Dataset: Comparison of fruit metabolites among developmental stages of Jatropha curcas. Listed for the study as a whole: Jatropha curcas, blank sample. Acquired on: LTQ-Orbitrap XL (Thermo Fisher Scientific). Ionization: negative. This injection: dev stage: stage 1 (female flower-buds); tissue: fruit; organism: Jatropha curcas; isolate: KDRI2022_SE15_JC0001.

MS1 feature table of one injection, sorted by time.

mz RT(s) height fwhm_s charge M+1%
791.085 1469 3.3e5 10 1 46
907.119 1469 2.3e5 9 1 51
528.257 1469 2.0e5 16 - -
683.145 1469 1.8e5 7 - -
585.123 1469 1.5e5 9 - -
981.119 1471 8.3e5 14 1 51
595.296 1471 2.8e5 11 1 40
1104.217 1471 2.0e5 9 1 67
601.228 1471 1.8e5 9 1 30
495.222 1471 1.7e5 9 - -
601.053 1471 1.4e5 14 2 71
1161.088 1473 4.6e5 19 1 59
580.040 1473 3.4e5 18 2 52
815.129 1473 1.9e5 12 1 51
526.277 1473 1.5e5 14 - -
475.217 1475 4.2e5 9 1 26
481.051 1475 1.9e5 7 - -
431.134 1475 1.8e5 9 - -
399.071 1476 5.8e5 11 1 18
437.054 1476 4.2e5 11 1 22
385.129 1476 1.9e5 11 - -
677.244 1476 1.7e5 12 1 40
611.139 1476 1.4e5 9 1 30
661.249 1478 3.7e5 28 1 35
229.144 1478 2.0e5 9 - -
264.967 1480 5.3e5 19 - -
279.090 1480 3.1e5 9 - -
801.114 1480 2.5e5 12 1 38
699.096 1480 2.3e5 9 1 38
319.082 1482 8.8e5 9 1 18
655.280 1482 2.3e5 9 - -
507.113 1482 1.6e5 11 1 30
273.076 1483 3.9e5 11 1 15
137.024 1483 2.0e5 11 - -
622.185 1483 1.7e5 11 1 42
609.311 1483 1.4e5 18 1 43
433.113 1485 7.8e5 9 1 24
371.134 1485 2.8e5 12 - -
279.123 1485 2.4e5 11 1 23
907.119 1485 2.3e5 9 1 66
479.118 1485 2.0e5 11 1 16
325.129 1485 1.9e5 11 - -
781.124 1485 1.8e5 11 1 24
821.095 1485 1.4e5 7 - -
453.056 1487 1.2e6 11 2 45
713.155 1487 3.5e5 9 1 36
712.160 1487 1.5e5 11 2 81
397.077 1487 1.4e5 11 - -
493.228 1489 9.5e5 11 1 21
523.238 1489 3.4e5 11 1 24
431.097 1490 7.8e5 9 1 22
451.040 1490 7.5e5 11 2 40
427.066 1490 6.7e5 11 1 19
650.274 1490 2.1e5 11 1 42
555.149 1490 1.8e5 11 - -
337.142 1490 1.6e5 9 - -
460.045 1490 1.5e5 11 2 66
477.233 1490 1.5e5 9 1 27
317.030 1492 6.3e5 11 1 15
273.040 1492 1.4e5 9 - -
463.123 1496 2.2e5 9 - -
349.186 1496 1.6e5 9 - -
614.330 1499 2.5e5 14 1 31
167.035 1499 1.8e5 9 - -
385.128 1499 1.6e5 11 - -
431.134 1499 1.6e5 9 - -
162.953 1501 1.1e6 100 - -
379.197 1501 6.0e5 16 1 18
649.249 1501 3.1e5 11 1 41
650.100 1501 1.6e5 23 2 52
437.054 1503 6.2e5 9 1 13
489.269 1503 3.2e5 9 1 26
461.238 1503 1.6e5 28 - -
149.045 1503 1.4e5 135 - -
479.118 1505 4.0e5 9 - -
433.113 1505 2.7e5 9 - -
539.188 1505 2.3e5 11 1 36
143.035 1505 1.5e5 356 - -
415.103 1506 1.9e5 9 - -
180.059 1506 1.5e5 315 - -
467.212 1506 1.5e5 9 - -
244.985 1508 7.8e5 37 - -
161.045 1508 7.4e5 231 - -
180.989 1508 3.3e5 32 - -
515.249 1508 3.2e5 9 1 26
261.134 1508 1.8e5 9 - -
507.243 1508 1.6e5 9 - -
697.139 1510 5.0e5 9 1 36
191.035 1510 3.1e5 11 1 13
611.139 1512 9.7e5 9 1 27
493.228 1512 3.3e5 12 - -
511.184 1512 2.5e5 7 - -
579.207 1513 2.6e5 18 1 32
533.201 1513 1.9e5 19 - -
705.108 1515 2.2e5 9 1 34
859.120 1515 1.9e5 9 1 49
907.119 1515 1.8e5 12 1 53
592.232 1515 1.6e5 9 - -
589.100 1515 1.6e5 28 - -
609.123 1515 1.3e5 9 - -
609.217 1517 8.6e5 9 1 26
671.160 1517 3.0e5 11 1 34
561.139 1517 2.9e5 9 1 36
453.056 1517 1.8e5 18 2 61
347.170 1519 3.5e5 9 - -
649.249 1519 1.6e5 12 - -
766.357 1520 4.8e5 11 1 29
453.225 1520 4.5e5 11 1 17
637.217 1520 2.5e5 11 1 37
417.249 1520 2.2e5 9 1 18
643.092 1520 1.8e5 11 1 29
480.244 1520 1.5e5 11 - -
1162.201 1520 1.4e5 32 1 28
561.290 1522 1.2e6 9 1 27
407.061 1524 2.1e5 12 2 36
531.186 1524 1.4e5 11 - -
667.280 1526 4.8e5 9 1 30
851.106 1526 2.6e5 9 1 50
580.095 1526 2.5e5 28 2 59
563.175 1526 1.9e5 23 1 29
1164.237 1526 1.5e5 11 1 55
981.119 1528 3.5e5 11 1 44
569.316 1528 3.2e5 11 1 35
641.150 1528 2.4e5 9 1 27
481.050 1528 2.4e5 11 2 60
461.108 1528 1.8e5 11 - -
824.326 1529 3.4e5 11 1 40
511.194 1529 3.2e5 9 1 25
538.213 1529 2.0e5 9 - -
695.186 1529 1.9e5 9 1 31
397.162 1529 1.9e5 14 - -
991.473 1529 1.5e5 7 - -
551.225 1531 3.3e5 7 - -
864.357 1531 3.2e5 7 1 46
479.248 1531 1.9e5 11 1 27
491.285 1531 1.9e5 9 1 25
735.217 1531 1.7e5 7 - -
578.244 1531 1.5e5 11 - -
309.040 1533 2.9e5 11 - -
496.230 1535 6.1e5 9 1 21
794.185 1535 1.8e5 9 - -
187.097 1536 5.1e5 11 - -
1161.197 1536 1.7e5 40 - -
859.119 1536 1.6e5 9 - -
515.191 1538 2.4e5 39 1 46
645.253 1540 8.5e5 9 1 38
466.063 1540 3.1e5 10 2 41
933.134 1540 2.9e5 9 1 39
523.238 1540 1.4e5 9 - -
735.118 1540 1.4e5 10 1 51
496.174 1542 4.8e5 10 1 20
167.035 1542 2.5e5 10 - -
489.233 1542 1.5e5 7 - -
796.331 1543 9.1e5 9 1 35
483.199 1543 7.8e5 9 1 21
667.191 1543 5.5e5 10 1 29
537.269 1543 4.3e5 10 1 33
496.074 1543 2.8e5 7 2 43
447.222 1543 2.2e5 16 - -
993.155 1543 1.8e5 9 1 46
510.218 1543 1.6e5 14 1 20
764.211 1543 1.6e5 9 - -
243.123 1543 1.4e5 12 - -
630.268 1545 3.4e5 10 1 32
419.191 1545 1.9e5 12 - -
525.254 1545 1.7e5 21 - -
593.280 1547 3.9e5 9 1 26
491.212 1549 2.2e5 11 - -
921.208 1549 1.7e5 10 - -
601.118 1550 5.7e5 11 1 28
431.097 1550 5.6e5 14 1 24
559.274 1550 3.6e5 12 1 30
999.333 1550 2.2e5 9 1 47
541.074 1552 9.6e5 11 1 22
1047.179 1552 4.1e5 9 1 48
1360.312 1552 2.6e5 9 1 59
937.203 1552 1.9e5 11 1 58
713.265 1552 1.6e5 9 - -
725.066 1554 7.8e5 12 1 37
568.093 1554 3.7e5 12 1 22
611.139 1554 2.9e5 9 1 36
913.296 1554 2.4e5 7 1 52
807.103 1554 2.0e5 14 1 53
1231.172 1554 1.9e5 9 1 65
483.235 1557 2.9e5 18 1 32
464.048 1557 2.0e5 9 2 44
487.050 1557 1.6e5 21 - -
469.228 1559 2.3e5 11 - -
786.144 1559 1.8e5 9 2 98
581.316 1561 2.6e5 7 1 32
494.058 1561 1.8e5 9 2 60
653.149 1563 3.2e5 11 1 27
455.097 1565 2.3e5 11 - -
555.221 1565 1.6e5 14 1 44
766.357 1565 1.5e5 9 - -
593.280 1566 1.5e5 11 - -
796.331 1568 7.8e5 11 1 42
667.191 1568 5.2e5 11 1 26
510.218 1568 3.0e5 11 1 22
607.295 1568 2.3e5 11 1 41
